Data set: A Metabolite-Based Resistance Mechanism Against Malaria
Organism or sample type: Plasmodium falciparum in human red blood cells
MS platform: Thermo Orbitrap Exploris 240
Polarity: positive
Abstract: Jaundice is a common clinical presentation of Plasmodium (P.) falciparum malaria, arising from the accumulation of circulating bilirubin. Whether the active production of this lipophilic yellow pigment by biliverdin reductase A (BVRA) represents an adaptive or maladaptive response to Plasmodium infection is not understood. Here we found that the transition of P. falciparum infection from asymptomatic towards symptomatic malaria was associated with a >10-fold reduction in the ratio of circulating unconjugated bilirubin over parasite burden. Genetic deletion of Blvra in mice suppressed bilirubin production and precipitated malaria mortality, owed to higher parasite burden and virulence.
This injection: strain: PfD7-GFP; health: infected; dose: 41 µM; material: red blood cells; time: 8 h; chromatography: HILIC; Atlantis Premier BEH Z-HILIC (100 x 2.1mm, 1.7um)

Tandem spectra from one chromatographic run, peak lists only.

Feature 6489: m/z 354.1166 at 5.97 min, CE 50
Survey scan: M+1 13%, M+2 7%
# + [below 10%]
77.9126
# +++ [above 30% of base peak]
354.1168

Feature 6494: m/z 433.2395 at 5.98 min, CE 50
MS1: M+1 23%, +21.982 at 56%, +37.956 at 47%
# ++ [10-30%]
95.1695 53.6503 69.1397 58.6299
# +++ [above 30% of base peak]
118.0864

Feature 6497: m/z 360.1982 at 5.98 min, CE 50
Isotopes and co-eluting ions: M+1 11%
# +++ [above 30% of base peak]
84.0445 91.0545 173.8951 274.9447 57.0218 115.1318

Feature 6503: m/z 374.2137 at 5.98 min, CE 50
# ++ [10-30%]
202.0173 161.9841 73.0512 67.9427 365.2658 341.9072 64.0581 128.1657
# +++ [above 30% of base peak]
59.0603 203.0130

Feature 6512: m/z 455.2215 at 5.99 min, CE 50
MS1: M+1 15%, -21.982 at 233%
# + [below 10%]
130.1553 113.9633
# ++ [10-30%]
74.0964
# +++ [above 30% of base peak]
140.0680

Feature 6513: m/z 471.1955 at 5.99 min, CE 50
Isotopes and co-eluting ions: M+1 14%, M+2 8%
# ++ [10-30%]
321.1955 70.9933 81.1007
# +++ [above 30% of base peak]
156.0427 109.1378

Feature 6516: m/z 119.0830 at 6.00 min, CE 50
# +++ [above 30% of base peak]
60.0762 59.0729 59.0685 58.0650

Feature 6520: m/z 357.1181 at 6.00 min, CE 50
# +++ [above 30% of base peak]
306.6249 357.1203 50.0903 61.6502 117.0104 80.5554 100.9175 53.3748

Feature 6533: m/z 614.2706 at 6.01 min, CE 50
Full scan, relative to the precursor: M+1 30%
# +++ [above 30% of base peak]
614.2725 496.1559 495.1515 555.1549

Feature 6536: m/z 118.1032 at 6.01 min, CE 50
# +++ [above 30% of base peak]
59.0728 58.0650

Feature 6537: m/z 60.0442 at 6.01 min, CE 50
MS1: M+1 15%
# +++ [above 30% of base peak]
60.0443 43.0178

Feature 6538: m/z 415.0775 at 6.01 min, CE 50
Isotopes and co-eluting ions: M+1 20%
# +++ [above 30% of base peak]
262.4157 272.8004 169.8235 369.9184

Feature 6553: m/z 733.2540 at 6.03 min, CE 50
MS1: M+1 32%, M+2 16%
# + [below 10%]
229.1466
# ++ [10-30%]
404.7688 497.0611 550.8608 216.2552 483.1312 430.3221
# +++ [above 30% of base peak]
616.1779 557.1607 498.1485 497.1440

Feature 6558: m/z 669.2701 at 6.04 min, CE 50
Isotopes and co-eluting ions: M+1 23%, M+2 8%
# ++ [10-30%]
74.8261 159.5198 187.9072
# +++ [above 30% of base peak]
354.1180

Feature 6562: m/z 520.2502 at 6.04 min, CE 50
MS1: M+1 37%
# +++ [above 30% of base peak]
128.4176 56.6955 202.6817 72.8457 437.6732 98.3118 410.6974

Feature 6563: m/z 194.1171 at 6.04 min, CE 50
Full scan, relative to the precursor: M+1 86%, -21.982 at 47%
# ++ [10-30%]
107.0491 44.0699
# +++ [above 30% of base peak]
135.0440 194.1171 58.0652

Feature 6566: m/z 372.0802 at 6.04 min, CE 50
# ++ [10-30%]
129.4867 75.7963 50.2126 104.2533 102.7452 79.3518
# +++ [above 30% of base peak]
201.0173 159.9894

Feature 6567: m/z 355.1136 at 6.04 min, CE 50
# +++ [above 30% of base peak]
238.0610 95.0724 214.9886

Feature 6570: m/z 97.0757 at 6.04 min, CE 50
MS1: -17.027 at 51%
# ++ [10-30%]
55.5078
# +++ [above 30% of base peak]
97.0758

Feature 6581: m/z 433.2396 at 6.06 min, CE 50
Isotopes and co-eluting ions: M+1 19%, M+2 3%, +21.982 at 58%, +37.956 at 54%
# ++ [10-30%]
239.2469 398.4804 96.1223 50.9260
# +++ [above 30% of base peak]
118.0860

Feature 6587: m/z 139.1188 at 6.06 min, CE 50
# ++ [10-30%]
74.0865 47.0533 73.8799 49.0365
# +++ [above 30% of base peak]
92.1102

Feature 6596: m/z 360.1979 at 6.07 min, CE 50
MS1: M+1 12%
# ++ [10-30%]
110.8638 58.9186 147.9273
# +++ [above 30% of base peak]
84.0443 129.0658 101.0712 91.0542 146.0922 58.0652

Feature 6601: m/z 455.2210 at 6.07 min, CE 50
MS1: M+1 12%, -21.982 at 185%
# + [below 10%]
270.9137 402.2056 183.1046 85.8667
# ++ [10-30%]
74.0964
# +++ [above 30% of base peak]
140.0682

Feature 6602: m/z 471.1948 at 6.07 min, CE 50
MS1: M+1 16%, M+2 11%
# ++ [10-30%]
75.2135 66.2524 131.7762 62.1556
# +++ [above 30% of base peak]
156.0420 57.8031

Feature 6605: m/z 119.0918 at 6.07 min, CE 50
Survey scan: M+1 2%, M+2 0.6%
# + [below 10%]
60.0761 59.0729 59.0685 58.0650 60.0704
# +++ [above 30% of base peak]
119.0897

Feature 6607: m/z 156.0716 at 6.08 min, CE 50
# ++ [10-30%]
138.0486 130.0629 107.0651
# +++ [above 30% of base peak]
60.0565 63.0172 109.0632

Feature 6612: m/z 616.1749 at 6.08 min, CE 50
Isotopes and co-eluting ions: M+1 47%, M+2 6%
# + [below 10%]
496.1320 468.1050 204.0884 481.1049
# ++ [10-30%]
483.1289 482.1229
# +++ [above 30% of base peak]
498.1501 616.1757 557.1628 497.1416

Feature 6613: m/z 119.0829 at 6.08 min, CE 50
# +++ [above 30% of base peak]
60.0762 59.0729 59.0685 58.0650

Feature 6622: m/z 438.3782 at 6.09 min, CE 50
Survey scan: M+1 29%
# +++ [above 30% of base peak]
89.0599 273.3213 212.7949 326.9756 75.0252

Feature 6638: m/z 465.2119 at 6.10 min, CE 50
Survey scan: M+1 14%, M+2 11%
# +++ [above 30% of base peak]
116.6458 218.6831 323.0378 199.1685 128.7533 71.2474 61.7978 99.9642 78.7972

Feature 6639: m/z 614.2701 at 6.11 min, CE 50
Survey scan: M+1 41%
# +++ [above 30% of base peak]
614.2786 496.1583 555.1663 547.1987 232.1196 146.8083

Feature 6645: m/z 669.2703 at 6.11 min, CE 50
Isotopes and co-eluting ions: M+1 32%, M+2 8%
# ++ [10-30%]
314.8840 635.4149 197.9822
# +++ [above 30% of base peak]
354.1166

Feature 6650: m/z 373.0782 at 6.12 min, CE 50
# ++ [10-30%]
306.1494
# +++ [above 30% of base peak]
159.0087 202.0139 134.9724 117.9818

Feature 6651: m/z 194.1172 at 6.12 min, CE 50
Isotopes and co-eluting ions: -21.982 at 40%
# ++ [10-30%]
58.0653 107.0493
# +++ [above 30% of base peak]
135.0442 194.1175

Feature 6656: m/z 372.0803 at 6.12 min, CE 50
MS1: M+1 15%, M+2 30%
# ++ [10-30%]
173.0215 268.0204 334.2688 181.0015
# +++ [above 30% of base peak]
201.0167 158.0131 159.9900

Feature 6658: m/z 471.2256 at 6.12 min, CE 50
# ++ [10-30%]
108.0054 456.5231
# +++ [above 30% of base peak]
156.0424 350.3987

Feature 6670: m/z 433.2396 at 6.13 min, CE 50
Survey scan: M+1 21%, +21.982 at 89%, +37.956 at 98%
# +++ [above 30% of base peak]
118.0863 94.5439 51.9207 108.5029 128.9727 81.4762

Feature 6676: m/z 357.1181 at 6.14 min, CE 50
# +++ [above 30% of base peak]
178.7035 234.9944 204.5973 69.5108 148.4102 79.2828 84.9723 198.5217 76.7587 71.9170 50.3635 116.4628

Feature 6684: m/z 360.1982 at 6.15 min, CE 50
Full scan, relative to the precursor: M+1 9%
# +++ [above 30% of base peak]
84.0445 91.0544 291.1140 107.1334

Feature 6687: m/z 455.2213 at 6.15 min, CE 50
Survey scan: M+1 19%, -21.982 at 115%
# ++ [10-30%]
400.4362 119.3350 55.9788 152.4509 136.2361 133.3329
# +++ [above 30% of base peak]
140.0682

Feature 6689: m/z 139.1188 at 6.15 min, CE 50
# ++ [10-30%]
47.0531 124.8877 83.9788 111.0922
# +++ [above 30% of base peak]
92.1101

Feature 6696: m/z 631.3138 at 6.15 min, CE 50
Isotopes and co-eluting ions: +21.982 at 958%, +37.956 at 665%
# +++ [above 30% of base peak]
174.1146 416.8873 70.0846

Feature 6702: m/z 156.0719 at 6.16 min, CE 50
# + [below 10%]
156.0723 91.0399 78.0675 77.0273
# ++ [10-30%]
107.0654
# +++ [above 30% of base peak]
60.0565 63.0173 109.0633 138.0484

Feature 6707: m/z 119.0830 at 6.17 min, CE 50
# +++ [above 30% of base peak]
60.0762 59.0729 59.0685 58.0650

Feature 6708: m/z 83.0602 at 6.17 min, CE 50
# ++ [10-30%]
83.0604
# +++ [above 30% of base peak]
42.0338

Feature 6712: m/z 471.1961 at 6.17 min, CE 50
# +++ [above 30% of base peak]
193.2317 442.8716 373.1008

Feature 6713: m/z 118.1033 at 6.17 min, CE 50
# +++ [above 30% of base peak]
59.0729 58.0650

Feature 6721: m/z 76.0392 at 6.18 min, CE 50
# +++ [above 30% of base peak]
76.0393 66.2752

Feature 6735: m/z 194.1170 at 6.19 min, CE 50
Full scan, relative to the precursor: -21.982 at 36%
# + [below 10%]
89.0718
# ++ [10-30%]
107.0494
# +++ [above 30% of base peak]
135.0441 194.1180 58.0652

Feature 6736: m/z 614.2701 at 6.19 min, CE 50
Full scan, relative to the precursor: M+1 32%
# ++ [10-30%]
555.1693 545.8369 329.9799 272.8524
# +++ [above 30% of base peak]
614.2766 496.1554

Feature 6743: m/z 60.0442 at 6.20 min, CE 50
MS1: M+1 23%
# + [below 10%]
42.0337
# ++ [10-30%]
43.0290
# +++ [above 30% of base peak]
60.0443 43.0178

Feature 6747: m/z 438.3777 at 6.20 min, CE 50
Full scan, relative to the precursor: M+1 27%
# +++ [above 30% of base peak]
89.0602 65.0488 92.0180 99.8933 139.9269

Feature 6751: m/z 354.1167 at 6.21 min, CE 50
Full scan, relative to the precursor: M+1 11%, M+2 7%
# +++ [above 30% of base peak]
354.1209 109.0903 158.5567 63.3657 82.7436 119.0359

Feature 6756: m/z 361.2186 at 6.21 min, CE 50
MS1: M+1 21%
# +++ [above 30% of base peak]
116.8312 148.9454 148.4941

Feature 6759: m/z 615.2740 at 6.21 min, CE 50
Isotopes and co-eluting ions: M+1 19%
# +++ [above 30% of base peak]
615.2719 304.7321 104.9824 461.4805 306.9178

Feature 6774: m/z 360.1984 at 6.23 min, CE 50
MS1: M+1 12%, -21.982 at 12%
# +++ [above 30% of base peak]
91.0544 58.0650 60.9267 84.0444

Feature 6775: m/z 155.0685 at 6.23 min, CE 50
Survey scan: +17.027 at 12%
# +++ [above 30% of base peak]
63.0173 59.0595 59.0533 108.0597 106.0648 55.0697

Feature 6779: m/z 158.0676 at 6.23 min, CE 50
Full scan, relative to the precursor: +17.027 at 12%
# ++ [10-30%]
57.1678
# +++ [above 30% of base peak]
60.0567 65.0132 111.0591 89.5559 120.2806 53.6025 104.6680

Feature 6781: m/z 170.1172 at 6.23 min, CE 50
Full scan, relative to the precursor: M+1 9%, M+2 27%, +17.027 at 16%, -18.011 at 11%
# +++ [above 30% of base peak]
170.1172 47.0107

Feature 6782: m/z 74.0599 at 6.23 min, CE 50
# + [below 10%]
57.0334
# ++ [10-30%]
74.0601 56.0493 57.0698
# +++ [above 30% of base peak]
46.0651
